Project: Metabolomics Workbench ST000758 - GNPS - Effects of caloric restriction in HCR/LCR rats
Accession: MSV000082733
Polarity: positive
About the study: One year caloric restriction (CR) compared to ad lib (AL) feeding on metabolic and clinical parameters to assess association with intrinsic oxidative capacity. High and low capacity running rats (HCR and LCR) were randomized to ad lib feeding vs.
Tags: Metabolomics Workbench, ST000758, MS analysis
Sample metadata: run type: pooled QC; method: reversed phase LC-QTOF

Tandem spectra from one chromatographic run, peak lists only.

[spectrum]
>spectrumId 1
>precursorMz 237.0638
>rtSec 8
54.9910(4%)
71.9555(4%)
98.9760(100%)
99.0159(6%)
116.9668(5%)
116.9867(8%)
158.9958(59%)
159.0331(27%)
177.0055(16%)
177.0444(8%)
195.0330(4%)
219.0157(4%)
219.0548(14%)
219.0804(6%)
237.0598(3%)

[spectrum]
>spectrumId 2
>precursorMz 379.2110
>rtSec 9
101.0568(4%)
149.0235(13%)
154.9325(6%)
172.9430(22%)
196.9458(6%)
198.9557(4%)
214.9541(100%)
232.9633(24%)
256.9645(31%)
256.9941(9%)
257.9701(5%)
257.9820(5%)
258.9452(16%)
258.9647(14%)
274.9746(14%)
275.0077(16%)
276.9538(4%)
276.9754(6%)
318.9665(7%)
319.0024(9%)
319.1502(6%)
337.0216(5%)

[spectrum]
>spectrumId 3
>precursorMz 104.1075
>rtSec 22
58.0647(99%)
59.0718(7%)
60.0797(100%)

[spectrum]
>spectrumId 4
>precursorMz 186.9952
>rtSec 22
104.9933(100%)
112.8960(78%)
186.9950(33%)

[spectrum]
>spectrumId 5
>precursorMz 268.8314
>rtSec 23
104.9925(36%)
112.8960(100%)
186.9939(40%)
268.8303(14%)

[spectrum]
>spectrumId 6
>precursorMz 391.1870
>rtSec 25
112.8963(84%)
136.9402(15%)
149.0236(6%)
210.8733(6%)
226.9863(3%)
292.8755(100%)
308.8471(4%)
391.1880(82%)

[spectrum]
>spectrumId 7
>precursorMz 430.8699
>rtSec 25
136.9405(79%)
234.9176(100%)
332.8949(77%)
430.8713(12%)

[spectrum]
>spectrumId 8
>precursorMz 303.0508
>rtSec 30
91.0546(2%)
94.9322(1%)
94.9429(2%)
105.0711(3%)
112.8982(4%)
136.9413(3%)
138.9393(18%)
141.0667(3%)
189.1305(4%)
200.1410(3%)
220.9389(3%)
233.1477(2%)
258.9362(2%)
285.2095(5%)
286.2096(1%)
303.0529(100%)

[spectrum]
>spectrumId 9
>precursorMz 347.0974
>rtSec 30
120.9659(100%)
133.0991(4%)
255.1154(4%)
269.1873(5%)
287.0768(91%)
293.1859(6%)
311.1996(7%)
315.1317(5%)
329.2129(13%)
347.0966(41%)

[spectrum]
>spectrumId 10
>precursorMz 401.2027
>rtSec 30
98.9174(1%)
112.0477(1%)
112.8939(4%)
136.9409(39%)
138.9369(2%)
175.0355(1%)
176.8764(6%)
220.9378(2%)
271.1049(3%)
302.9506(3%)
303.0522(23%)
303.0973(12%)
303.1427(2%)
319.0448(4%)
319.0908(10%)
340.8736(3%)
341.0046(26%)
341.1537(10%)
383.1685(1%)
401.2009(100%)

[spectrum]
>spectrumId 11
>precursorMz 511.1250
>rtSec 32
112.8941(6%)
176.8811(3%)
369.0688(9%)
391.1803(6%)
395.1396(20%)
413.1438(100%)
413.1665(35%)
427.1291(19%)
427.1533(12%)
437.1573(16%)
437.1803(5%)
449.1257(6%)
451.1394(3%)
451.2098(22%)
451.2368(13%)
453.1688(72%)
458.3308(6%)
494.1773(10%)
494.3248(3%)

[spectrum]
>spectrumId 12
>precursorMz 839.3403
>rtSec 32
425.1353(50%)
453.1664(100%)
839.3382(13%)

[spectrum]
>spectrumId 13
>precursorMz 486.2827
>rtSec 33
55.0540(1%)
57.0713(1%)
89.0631(3%)
100.1109(26%)
133.0840(3%)
166.1104(2%)
371.2266(9%)
387.1660(4%)
388.1237(2%)
388.1357(7%)
415.3322(6%)
426.1337(6%)
426.1460(2%)
469.3307(36%)
486.2843(100%)

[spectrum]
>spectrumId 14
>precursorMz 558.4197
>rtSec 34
59.0513(5%)
104.1061(2%)
115.0777(1%)
117.0902(7%)
125.0013(1%)
175.1328(9%)
184.0729(7%)
233.1737(6%)
291.2186(4%)
349.2545(2%)
375.2504(2%)
407.3077(2%)
415.2141(1%)
416.2200(2%)
494.2199(1%)
498.2179(1%)
499.2402(10%)
499.2785(1%)
522.2812(2%)
540.3104(16%)
541.3957(36%)
558.4171(100%)

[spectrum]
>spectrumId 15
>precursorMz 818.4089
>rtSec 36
119.0851(11%)
281.1381(6%)
387.1796(24%)
404.2071(14%)
415.2116(100%)
432.2382(49%)
818.4097(21%)

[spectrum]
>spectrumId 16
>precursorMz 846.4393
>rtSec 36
119.0853(13%)
135.0799(5%)
281.1380(11%)
295.1174(3%)
397.2003(3%)
415.2107(100%)
432.2374(43%)
846.4413(15%)

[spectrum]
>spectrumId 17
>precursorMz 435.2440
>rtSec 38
119.0848(29%)
120.0879(28%)
121.0918(7%)
135.0796(11%)
136.0816(11%)
137.0863(5%)
282.1378(3%)
283.1455(3%)
284.1462(5%)
417.2163(5%)
418.2190(100%)
435.2465(17%)

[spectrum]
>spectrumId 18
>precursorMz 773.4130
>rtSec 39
437.1925(14%)
453.1644(100%)
454.1706(5%)
455.1626(6%)

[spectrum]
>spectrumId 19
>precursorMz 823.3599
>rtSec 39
409.1631(10%)
416.2170(3%)
437.1902(100%)
453.1652(24%)

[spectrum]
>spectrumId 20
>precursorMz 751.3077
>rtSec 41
337.1027(6%)
415.2123(11%)
416.2119(9%)
433.2433(7%)
437.1925(100%)
453.1698(26%)
454.1688(29%)
455.1700(60%)
457.1696(5%)
751.3171(9%)

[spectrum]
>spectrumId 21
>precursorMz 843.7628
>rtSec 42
415.2133(11%)
416.2187(7%)
427.1586(4%)
429.2444(4%)
429.2932(5%)
453.1662(100%)
454.1729(5%)
455.1694(8%)
456.1682(15%)
457.1705(7%)

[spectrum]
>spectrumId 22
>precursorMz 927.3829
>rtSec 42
453.1669(23%)
455.1669(6%)
496.1982(8%)
512.2112(5%)
513.1266(7%)
513.1788(100%)
631.4275(5%)
867.3637(13%)
927.3879(39%)

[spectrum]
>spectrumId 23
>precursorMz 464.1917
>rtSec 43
165.0295(4%)
259.0138(4%)
335.0434(7%)
353.1858(9%)
391.1068(43%)
447.1668(100%)
447.2054(49%)
447.3109(10%)
464.1972(13%)

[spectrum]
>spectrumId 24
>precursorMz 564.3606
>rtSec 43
184.0718(22%)
528.3428(5%)
546.3556(100%)
547.1906(19%)
564.3615(92%)

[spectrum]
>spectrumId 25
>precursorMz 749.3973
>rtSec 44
453.1671(100%)
454.1710(6%)
455.1689(13%)
749.3934(24%)

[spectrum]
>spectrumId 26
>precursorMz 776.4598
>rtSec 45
119.0854(11%)
281.1385(6%)
415.2115(100%)
432.2379(37%)
453.1688(5%)
454.1718(6%)
455.1691(12%)
456.1718(12%)
776.4672(4%)

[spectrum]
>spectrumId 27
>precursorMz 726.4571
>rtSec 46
119.0859(15%)
135.0812(4%)
277.2130(3%)
281.1389(8%)
295.2261(11%)
415.2115(100%)
432.2386(40%)
726.4672(8%)

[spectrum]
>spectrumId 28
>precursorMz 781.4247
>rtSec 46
367.2228(14%)
437.1931(100%)
453.1700(7%)
781.4274(19%)

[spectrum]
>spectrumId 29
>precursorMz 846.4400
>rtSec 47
119.0860(10%)
281.1385(7%)
415.2114(100%)
432.2383(30%)
846.4430(11%)

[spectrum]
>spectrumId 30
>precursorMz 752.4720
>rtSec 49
119.0854(12%)
135.0801(3%)
281.1365(7%)
303.2315(4%)
415.2107(100%)
432.2369(25%)
752.4656(4%)

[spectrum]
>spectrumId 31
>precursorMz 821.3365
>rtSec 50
407.1362(12%)
437.1919(5%)
453.1666(100%)
821.3408(12%)

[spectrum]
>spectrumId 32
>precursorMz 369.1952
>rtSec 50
83.0498(11%)
175.0152(6%)
227.0461(3%)
257.0570(11%)
313.1193(100%)

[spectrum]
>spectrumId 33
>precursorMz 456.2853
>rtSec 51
59.0627(5%)
88.1124(54%)
230.2468(4%)
327.1957(3%)
336.1960(4%)
342.1819(4%)
360.1850(3%)
402.9597(4%)
439.3225(18%)
454.7113(3%)
456.2876(100%)

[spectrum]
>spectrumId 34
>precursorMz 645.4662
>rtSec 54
230.2467(100%)
231.2490(55%)

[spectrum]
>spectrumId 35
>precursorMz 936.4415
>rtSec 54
119.0852(8%)
281.1385(9%)
393.0887(8%)
415.2108(100%)
432.2369(26%)
449.1471(56%)
505.2175(7%)
522.2368(20%)
616.1769(27%)
936.4360(42%)

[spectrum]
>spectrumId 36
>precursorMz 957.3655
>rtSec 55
453.1645(100%)
487.1052(5%)
543.1668(14%)
957.3694(21%)

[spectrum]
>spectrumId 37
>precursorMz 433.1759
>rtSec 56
107.0861(4%)
119.0856(43%)
120.0893(22%)
133.0647(10%)
134.0676(6%)
135.0801(16%)
136.0836(10%)
281.1388(12%)
282.1427(17%)
416.2155(100%)

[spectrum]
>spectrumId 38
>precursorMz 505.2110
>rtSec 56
163.0123(3%)
337.0213(35%)
391.8368(3%)
393.0837(100%)
423.1647(5%)
449.1456(73%)
487.2752(4%)
488.2486(7%)

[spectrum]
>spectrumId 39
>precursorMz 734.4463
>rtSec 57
230.2472(100%)
343.1252(3%)
365.1289(10%)
366.1415(13%)
399.1889(7%)
415.2113(3%)
422.1964(3%)
435.1589(5%)
437.1903(6%)
438.1945(14%)
616.1758(28%)
674.1678(4%)
674.2007(4%)
674.2203(10%)
734.4498(66%)

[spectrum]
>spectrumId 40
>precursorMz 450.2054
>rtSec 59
119.0858(42%)
135.0791(5%)
260.9949(3%)
299.1072(4%)
337.0222(9%)
338.0244(11%)
338.0372(4%)
393.0922(5%)
394.0919(38%)
405.1613(4%)
433.1741(100%)
450.2032(18%)

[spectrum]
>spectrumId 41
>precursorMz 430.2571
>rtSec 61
88.1131(99%)
119.0845(7%)
133.0647(29%)
251.1260(14%)
279.1231(24%)
395.1904(4%)
399.1901(4%)
413.1906(33%)
413.2125(8%)
413.3004(5%)
430.2565(100%)

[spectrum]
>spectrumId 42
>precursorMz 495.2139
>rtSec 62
184.0741(31%)
185.0753(9%)
374.9297(1%)
435.1468(1%)
435.1710(4%)
435.1917(1%)
477.3116(2%)
477.3338(1%)
495.2144(100%)

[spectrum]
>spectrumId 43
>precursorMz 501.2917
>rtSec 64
59.0635(14%)
102.1323(5%)
119.0851(8%)
133.0987(1%)
135.0835(3%)
274.2729(15%)
381.2135(2%)
415.1963(2%)
415.2192(2%)
441.1208(27%)
441.2817(5%)
445.1529(19%)
484.3575(10%)
501.2878(100%)

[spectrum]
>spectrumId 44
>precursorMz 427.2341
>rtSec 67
59.0630(38%)
88.1142(7%)
119.0872(2%)
133.0657(2%)
135.0795(2%)
149.0251(3%)
329.1055(5%)
410.2422(4%)
427.2340(100%)

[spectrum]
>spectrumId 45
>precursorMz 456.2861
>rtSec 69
59.0631(9%)
88.1126(7%)
98.0981(3%)
156.1384(19%)
263.1290(2%)
337.1993(5%)
397.2079(3%)
439.2241(6%)
456.2850(100%)

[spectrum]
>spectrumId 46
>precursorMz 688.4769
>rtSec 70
274.2732(71%)
331.1283(6%)
369.1790(4%)
541.1828(7%)
597.2385(24%)
606.2994(3%)
615.2454(4%)
653.3022(100%)
671.3056(42%)

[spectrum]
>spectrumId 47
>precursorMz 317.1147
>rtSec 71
69.0725(2%)
71.0857(2%)
82.0715(3%)
97.1044(4%)
98.9764(5%)
155.1034(3%)
164.1487(2%)
165.1663(5%)
196.9173(3%)
196.9532(11%)
208.1856(8%)
236.2467(6%)
246.2268(5%)
256.2628(7%)
256.9618(19%)
264.2330(3%)
264.2406(17%)
274.9779(9%)
282.2474(23%)
299.2556(3%)
300.2619(43%)
317.1143(100%)

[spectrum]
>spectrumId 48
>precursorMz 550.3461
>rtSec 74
104.1085(2%)
119.0850(5%)
131.0149(1%)
161.0167(1%)
184.0767(3%)
265.1042(2%)
353.1840(2%)
361.2723(4%)
367.2808(4%)
377.0876(2%)
399.1800(2%)
433.1519(3%)
447.2448(2%)
473.2547(1%)
476.3112(2%)
477.2144(4%)
491.2710(28%)
526.3219(2%)
533.1955(1%)
533.2584(19%)
544.3153(1%)
550.3438(100%)

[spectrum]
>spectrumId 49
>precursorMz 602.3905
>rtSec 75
184.0728(13%)
526.3293(6%)
544.3379(100%)
602.3874(10%)

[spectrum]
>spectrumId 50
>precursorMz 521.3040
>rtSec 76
86.0983(4%)
104.1084(15%)
105.1112(4%)
125.0002(6%)
184.0737(100%)
185.0766(30%)
338.2771(3%)
503.3318(37%)
519.6768(4%)

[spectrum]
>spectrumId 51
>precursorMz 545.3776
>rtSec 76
86.0979(4%)
104.1084(19%)
105.1116(5%)
125.0001(7%)
184.0736(100%)
185.0765(29%)
527.3303(47%)
543.5941(5%)

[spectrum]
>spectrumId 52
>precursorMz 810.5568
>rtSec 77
104.1066(1%)
133.0843(2%)
177.1123(1%)
184.0743(1%)
221.1347(1%)
247.2063(1%)
291.2294(2%)
335.2580(1%)
397.2007(5%)
483.2404(1%)
520.3380(2%)
542.3220(1%)
544.3339(1%)
558.2933(3%)
559.2880(1%)
582.2975(1%)
601.1828(1%)
616.1654(1%)
667.3906(1%)
793.5255(8%)
807.9056(1%)
810.5532(100%)

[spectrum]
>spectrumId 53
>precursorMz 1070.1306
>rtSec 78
104.1072(6%)
467.2713(6%)
491.2784(8%)
520.3560(7%)
521.3304(4%)
526.3414(15%)
527.3525(3%)
534.3502(3%)
542.3084(3%)
542.3469(3%)
544.3375(17%)
550.3508(14%)
558.2985(9%)
559.2900(5%)
568.3386(12%)
998.5246(3%)
1039.6560(5%)
1039.7073(3%)
1061.6626(8%)
1062.6682(4%)
1063.6533(3%)
1070.1317(100%)

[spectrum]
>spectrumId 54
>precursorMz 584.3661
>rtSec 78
86.0996(1%)
104.1074(12%)
105.1143(1%)
184.0715(5%)
524.2240(7%)
525.2249(38%)
549.4426(2%)
554.3167(6%)
566.3334(6%)
567.4413(1%)
584.3708(100%)

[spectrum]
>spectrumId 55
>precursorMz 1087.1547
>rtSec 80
104.1075(1%)
184.0723(3%)
520.3402(10%)
526.3245(3%)
542.3196(2%)
543.3176(2%)
544.3383(36%)
558.3571(1%)
566.3149(3%)
567.3348(1%)
568.3378(9%)
647.4448(2%)
1063.6736(7%)
1064.6752(3%)
1085.6520(2%)
1087.1548(100%)

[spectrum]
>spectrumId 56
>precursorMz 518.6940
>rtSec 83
88.1128(4%)
146.9820(24%)
184.0743(9%)
257.2439(4%)
313.2732(37%)
335.2545(5%)
457.7836(3%)
459.2473(100%)

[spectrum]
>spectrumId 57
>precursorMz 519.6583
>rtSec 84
104.1074(19%)
125.0000(5%)
184.0731(100%)
314.2752(4%)
337.2701(3%)
443.2576(3%)
460.2476(10%)
496.3415(3%)
502.3276(33%)

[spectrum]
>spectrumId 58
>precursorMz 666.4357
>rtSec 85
124.9991(1%)
184.0728(23%)
496.3379(1%)
515.3224(1%)
520.3392(15%)
526.3452(1%)
527.3138(3%)
551.8174(1%)
606.2890(2%)
649.3940(2%)
664.3083(1%)
666.4325(100%)

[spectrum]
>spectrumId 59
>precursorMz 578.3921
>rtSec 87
104.1071(4%)
184.0739(10%)
451.1625(12%)
459.2491(5%)
502.3305(6%)
518.3206(23%)
520.3392(100%)
561.2709(8%)
578.3901(9%)

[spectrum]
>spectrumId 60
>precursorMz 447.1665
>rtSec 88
98.9788(2%)
147.0213(1%)
147.1161(3%)
177.0285(2%)
215.1425(1%)
223.0554(4%)
259.0130(4%)
267.1634(43%)
267.2011(2%)
279.1175(2%)
285.1741(33%)
303.1835(5%)
327.1853(27%)
335.0451(4%)
335.1743(2%)
345.1943(18%)
387.2051(3%)
387.2398(7%)
391.1086(4%)
394.2683(2%)
447.1694(100%)
